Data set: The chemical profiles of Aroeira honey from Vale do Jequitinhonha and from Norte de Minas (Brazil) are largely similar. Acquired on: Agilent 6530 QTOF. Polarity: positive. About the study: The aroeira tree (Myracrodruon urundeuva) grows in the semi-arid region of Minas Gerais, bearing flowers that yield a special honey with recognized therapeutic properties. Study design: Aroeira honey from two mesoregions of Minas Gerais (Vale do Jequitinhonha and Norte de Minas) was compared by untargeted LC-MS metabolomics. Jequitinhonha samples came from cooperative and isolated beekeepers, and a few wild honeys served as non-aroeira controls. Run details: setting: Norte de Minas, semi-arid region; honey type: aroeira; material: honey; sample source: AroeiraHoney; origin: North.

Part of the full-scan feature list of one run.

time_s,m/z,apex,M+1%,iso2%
459,291.135,3.2e3,-,-
459,134.943,1.3e3,-,-
459,153.139,3.3e3,-,-
459,193.096,1.2e3,-,-
459,323.074,1.0e3,-,-
460,398.183,2.2e3,-,-
460,295.135,1.5e3,-,-
460,341.265,1.3e3,-,-
461,334.127,2.0e3,-,-
461,402.113,1.6e3,-,-
461,109.066,1.5e3,-,-
461,312.145,3.9e3,26,-
461,208.097,1.6e3,-,-
461,262.136,1.4e3,-,-
461,162.090,1.2e3,-,-
462,148.076,1.7e3,-,-
462,365.104,1.2e3,-,-
462,294.134,4.9e3,-,-
462,179.071,4.3e3,-,-
462,381.143,3.2e3,-,-
462,389.179,1.6e3,-,-
462,216.980,1.1e3,-,-
462,216.124,1.1e3,-,-
463,238.144,4.8e3,-,-
463,196.098,2.5e3,-,-
463,281.136,1.9e3,-,-
463,264.123,1.6e3,-,-
463,441.805,1.3e3,-,-
463,147.091,1.2e3,-,-
463,148.078,1.0e3,-,-
464,275.105,1.9e3,-,-
464,279.160,1.8e3,-,-
464,122.968,1.5e3,-,-
464,109.944,1.2e3,-,-
465,266.139,2.4e3,27,-
465,133.928,2.1e3,-,-
465,329.173,1.9e3,-,-
465,245.082,1.6e3,-,-
465,135.044,1.5e3,-,-
465,461.157,1.2e3,-,-
465,131.930,4.8e3,-,-
465,162.056,4.7e3,-,-
465,121.029,3.0e3,-,-
465,297.240,2.8e3,-,-
465,305.140,1.7e3,-,-
465,315.157,1.7e3,-,-
466,135.080,1.2e3,-,-
466,325.272,1.2e3,-,-
466,273.185,1.1e3,-,-
467,309.098,4.9e3,-,-
467,146.060,2.2e3,-,-
467,116.933,1.3e3,-,-
467,367.146,1.3e3,-,-
467,207.030,1.0e3,-,-
467,165.055,1.7e3,-,-
467,277.098,1.5e3,-,-
468,262.134,2.2e3,-,-
468,320.186,1.6e3,-,-
468,201.103,1.4e3,-,-
468,124.039,1.1e3,-,-
469,247.108,4.6e3,-,-
469,368.104,1.2e3,-,-
469,403.150,1.2e3,-,-
469,188.107,1.1e3,-,-
471,253.108,2.4e3,-,-
471,257.093,1.9e3,-,-
471,167.033,1.4e3,-,-
471,211.151,1.2e3,-,-
471,303.168,1.2e3,-,-
472,175.087,1.6e3,-,-
472,363.117,1.6e3,-,-
472,289.093,1.4e3,-,-
472,201.119,1.1e3,-,-
472,119.070,1.8e3,-,-
472,109.102,1.5e3,-,-
472,441.059,1.2e3,-,-
473,192.101,1.2e3,-,-
473,100.957,2.0e3,-,-
473,138.964,1.5e3,-,-
473,254.994,1.1e3,-,-
474,319.129,4.9e3,25,-
474,231.120,2.7e3,-,-
474,146.061,2.4e3,-,-
474,186.149,2.2e3,-,-
474,374.179,1.1e3,-,-
475,275.110,2.7e3,-,-
475,338.144,2.2e3,29,-
475,225.109,2.1e3,-,-
475,152.903,1.3e3,-,-
475,144.104,1.2e3,-,-
475,140.958,1.1e3,-,-
476,141.958,1.5e3,-,-
476,279.126,1.0e3,-,-
477,343.135,1.3e3,-,-
477,391.209,1.1e3,-,-
477,499.192,1.1e3,-,-
477,138.102,1.1e3,-,-
477,371.168,5.1e3,-,-
477,387.162,3.6e3,19,-
477,289.116,2.7e3,-,-
477,479.165,2.6e3,-,-
477,107.072,2.5e3,-,-
477,149.059,2.3e3,-,-
477,365.107,1.8e3,-,-
477,126.968,1.6e3,-,-
477,331.129,1.3e3,-,-
477,429.176,1.3e3,-,-
478,240.062,5.1e3,-,-
478,107.049,4.8e3,-,-
478,349.139,4.2e3,-,-
478,234.045,3.6e3,-,-
478,120.056,3.2e3,-,-
478,218.079,2.7e3,-,-
478,328.140,2.2e3,-,-
478,359.121,2.2e3,-,-
478,117.058,1.9e3,-,-
478,280.051,1.7e3,-,-
478,285.994,1.4e3,-,-
478,229.094,1.1e3,-,-
478,108.057,5.1e3,-,-
478,120.081,3.4e3,-,-
478,119.048,2.4e3,-,-
479,501.158,5.1e3,27,-
479,551.231,2.1e3,-,-
479,376.080,1.4e3,-,-
479,323.160,4.3e3,31,-
479,320.131,1.2e3,-,-
479,245.096,1.1e3,-,-
480,305.151,2.9e3,-,-
480,231.121,2.2e3,-,-
480,296.150,1.8e3,-,-
480,185.108,1.6e3,-,-
481,310.128,3.1e3,-,-
481,124.039,1.1e3,-,-
481,104.108,1.1e3,-,-
481,223.071,1.1e3,-,-
481,201.122,1.1e3,-,-
481,314.160,1.8e3,-,-
481,330.192,1.2e3,-,-
482,114.092,4.3e3,-,-
482,302.197,2.9e3,32,-
482,281.101,1.9e3,-,-
482,116.932,1.4e3,-,-
482,167.034,1.4e3,-,-
482,244.099,1.2e3,-,-
482,166.959,1.1e3,-,-
482,228.103,2.8e3,-,-
482,591.123,1.5e3,-,-
482,225.112,1.2e3,-,-
482,545.128,1.2e3,-,-
482,438.224,1.1e3,-,-
483,387.118,1.8e3,-,-
483,175.085,1.2e3,-,-
483,529.201,5.2e3,24,-
483,110.975,3.2e3,-,-
483,127.039,2.5e3,-,-
483,165.055,2.5e3,-,-
483,445.796,1.9e3,-,-
483,237.075,1.3e3,-,-
483,170.997,1.3e3,-,-
483,383.074,1.2e3,-,-
484,371.168,2.5e3,-,-
484,296.148,1.9e3,-,-
484,123.098,1.2e3,-,-
484,270.168,1.2e3,-,-
484,258.076,4.0e3,19,-
484,339.099,1.1e3,-,-
485,109.029,1.5e3,-,-
485,111.045,1.3e3,-,-
485,238.108,1.2e3,-,-
485,158.153,1.1e3,-,-
485,238.110,1.2e3,-,-
486,178.086,4.3e3,-,-
486,334.110,1.1e3,-,-
486,321.142,1.1e3,-,-
487,227.125,3.5e3,17,-
487,104.050,1.9e3,-,-
487,441.803,1.1e3,-,-
487,107.051,1.1e3,-,-
488,242.093,4.3e3,-,-
488,351.080,1.4e3,-,-
488,105.033,1.5e3,-,-
488,231.118,1.2e3,-,-
488,365.100,1.1e3,-,-
489,356.133,2.0e3,-,-
489,223.060,1.7e3,-,-
489,141.003,1.0e3,-,-
489,257.092,5.2e3,17,-
489,266.139,3.4e3,21,-
489,320.185,2.4e3,27,-
489,137.964,1.3e3,-,-
490,135.080,4.6e3,-,-
490,204.066,1.6e3,-,-
490,289.088,1.1e3,-,-
490,455.153,1.4e3,-,-
490,310.130,1.3e3,-,-
491,129.102,1.6e3,-,-
491,122.968,1.4e3,-,-
491,109.069,1.1e3,-,-
491,246.105,1.1e3,-,-
491,161.060,1.9e3,-,-
491,126.969,1.5e3,-,-
491,144.102,1.2e3,-,-
492,391.282,2.6e3,-,-
492,329.174,2.0e3,-,-
492,315.158,1.5e3,-,-
492,273.184,1.1e3,-,-
492,297.242,2.6e3,-,-
492,107.074,1.8e3,-,-
492,329.171,1.7e3,-,-
492,565.271,1.1e3,-,-
493,371.168,4.8e3,22,-
493,451.168,3.0e3,37,-
493,279.159,1.6e3,-,-
493,151.112,1.4e3,-,-
493,167.105,1.1e3,-,-
493,347.123,3.0e3,25,-
494,225.110,5.0e3,-,-
494,405.158,1.8e3,-,-
494,107.087,1.3e3,-,-
494,121.100,1.1e3,-,-
494,943.990,1.0e3,-,-
494,130.158,1.0e3,-,-
495,465.185,1.2e3,-,-
495,351.076,1.1e3,-,-
495,277.121,1.1e3,-,-
495,334.109,1.1e3,-,-
495,321.145,4.5e3,20,-
495,130.065,3.3e3,-,-
495,218.066,2.5e3,-,-
495,183.096,1.4e3,-,-
495,123.116,1.3e3,-,-
495,238.099,1.1e3,-,-
496,332.120,2.1e3,-,-
496,145.084,1.5e3,-,-
496,156.080,1.5e3,-,-
496,303.135,4.0e3,-,-
496,276.123,3.1e3,-,-
496,109.101,1.4e3,-,-
496,244.944,1.4e3,-,-
496,411.114,1.2e3,-,-
496,205.096,1.1e3,-,-
496,147.064,1.1e3,-,-
496,271.111,1.1e3,-,-
496,153.140,1.1e3,-,-
497,135.044,3.4e3,-,-
497,180.068,1.6e3,-,-
497,174.076,1.4e3,-,-
497,353.302,1.3e3,-,-
497,313.122,1.2e3,-,-
498,149.057,1.3e3,-,-
498,290.115,2.7e3,26,-
498,236.128,2.2e3,-,-
498,100.955,1.7e3,-,-
498,104.107,1.1e3,-,-
499,190.123,3.2e3,-,-
499,315.154,1.1e3,-,-
499,392.288,1.1e3,-,-
499,410.135,1.9e3,-,-
500,208.107,1.3e3,-,-
500,141.957,1.1e3,-,-
500,144.100,1.3e3,-,-
500,111.044,1.3e3,-,-
500,275.110,1.1e3,-,-
500,272.188,1.1e3,-,-
500,122.966,1.1e3,-,-
501,133.062,1.6e3,-,-
501,463.170,1.4e3,-,-
501,133.064,1.2e3,-,-
502,274.109,2.5e3,-,-
502,267.120,4.0e3,21,-
502,304.130,3.6e3,-,-
502,360.107,1.7e3,-,-
502,287.109,1.4e3,-,-
502,259.079,1.3e3,-,-
502,134.942,1.2e3,-,-
502,123.098,1.1e3,-,-
503,232.133,4.0e3,-,-
503,346.146,1.9e3,-,-
503,419.315,1.1e3,-,-
504,319.129,2.3e3,-,-
504,405.162,1.2e3,-,-
504,122.059,1.1e3,-,-
504,551.230,1.1e3,-,-
504,207.032,1.0e3,-,-
504,185.107,1.7e3,-,-
505,355.187,3.9e3,-,-
505,279.134,3.1e3,-,-
505,216.977,1.2e3,-,-
505,134.893,1.1e3,-,-
506,283.174,1.6e3,-,-
506,199.088,1.5e3,-,-
506,289.100,1.4e3,-,-
506,357.100,1.4e3,-,-
506,194.118,1.2e3,-,-
506,171.093,1.0e3,-,-
506,400.149,1.2e3,-,-
506,170.996,1.2e3,-,-
507,321.130,2.0e3,-,-
507,105.034,1.3e3,-,-
507,231.122,1.1e3,-,-
507,499.143,4.0e3,29,-
507,347.124,2.5e3,-,-
507,279.157,1.5e3,-,-
507,264.122,1.3e3,-,-
507,422.231,1.2e3,-,-
508,167.034,1.4e3,-,-
508,137.059,2.4e3,-,-
508,507.267,2.0e3,-,-
508,100.933,2.0e3,-,-
508,149.058,1.9e3,-,-
508,127.074,1.6e3,-,-
508,315.159,1.4e3,-,-
509,225.110,2.4e3,-,-
509,217.103,1.2e3,-,-
509,121.084,1.1e3,-,-
509,333.142,1.0e3,-,-
509,461.159,1.0e3,-,-
509,116.071,2.0e3,-,-
509,138.964,1.3e3,-,-
510,294.135,1.2e3,-,-
510,216.978,1.1e3,-,-
510,391.184,2.0e3,-,-
510,337.137,1.8e3,-,-
510,203.076,1.5e3,-,-
510,441.120,1.4e3,-,-
510,169.122,1.4e3,-,-
510,122.968,1.2e3,-,-
510,123.101,1.1e3,-,-
511,287.110,2.2e3,-,-
511,451.149,1.7e3,-,-
511,337.142,1.5e3,-,-
511,194.071,1.2e3,-,-
511,325.119,4.8e3,-,-
511,211.087,1.8e3,-,-
511,244.942,1.8e3,-,-
511,241.095,1.5e3,-,-
512,349.185,1.2e3,-,-
512,310.129,1.1e3,-,-
512,324.147,2.7e3,-,-
512,169.076,2.1e3,-,-
513,214.084,2.0e3,-,-
513,128.048,1.6e3,-,-
513,265.026,1.6e3,-,-
513,152.981,1.1e3,-,-
513,349.095,1.0e3,-,-
513,303.136,1.1e3,-,-
513,207.032,1.1e3,-,-
514,342.155,1.4e3,-,-
514,322.186,1.3e3,-,-
514,399.128,1.2e3,-,-
514,126.951,1.1e3,-,-
515,551.231,5.0e3,35,-
515,161.106,3.6e3,-,-
515,479.166,2.6e3,25,-
515,527.297,2.1e3,-,-
515,127.053,2.1e3,-,-
515,289.052,1.5e3,-,-
515,297.029,1.2e3,-,-
515,232.132,2.7e3,-,-
515,535.236,1.9e3,-,-
515,145.120,1.4e3,-,-
515,469.117,1.3e3,-,-
515,617.208,1.2e3,-,-
515,341.020,1.1e3,-,-
515,435.175,1.1e3,-,-
515,475.135,1.0e3,-,-
515,455.150,1.0e3,-,-
516,447.135,3.4e3,25,-
516,571.286,2.5e3,37,-
516,375.158,2.3e3,-,-
516,405.154,2.2e3,-,-
516,116.057,2.0e3,-,-
516,294.993,1.5e3,-,-
516,376.103,1.2e3,-,-
516,296.991,1.0e3,-,-
516,190.122,4.8e3,17,-
516,425.142,2.0e3,-,-
516,201.120,1.4e3,-,-
516,387.152,1.3e3,-,-
517,465.187,1.7e3,-,-
517,261.130,1.2e3,-,-
517,241.089,1.1e3,-,-
517,157.077,1.1e3,-,-
517,275.050,2.4e3,-,-
517,110.071,1.5e3,-,-
518,151.076,1.5e3,-,-
518,103.054,1.2e3,-,-
518,158.997,1.2e3,-,-
518,109.064,1.1e3,-,-
518,116.931,1.5e3,-,-
518,297.033,1.5e3,-,-
518,533.219,1.4e3,-,-
518,129.104,1.1e3,-,-
519,365.133,2.7e3,-,-
519,232.135,2.3e3,-,-
519,297.089,2.1e3,-,-
519,244.097,1.7e3,-,-
519,265.028,1.6e3,-,-
519,123.098,1.5e3,-,-
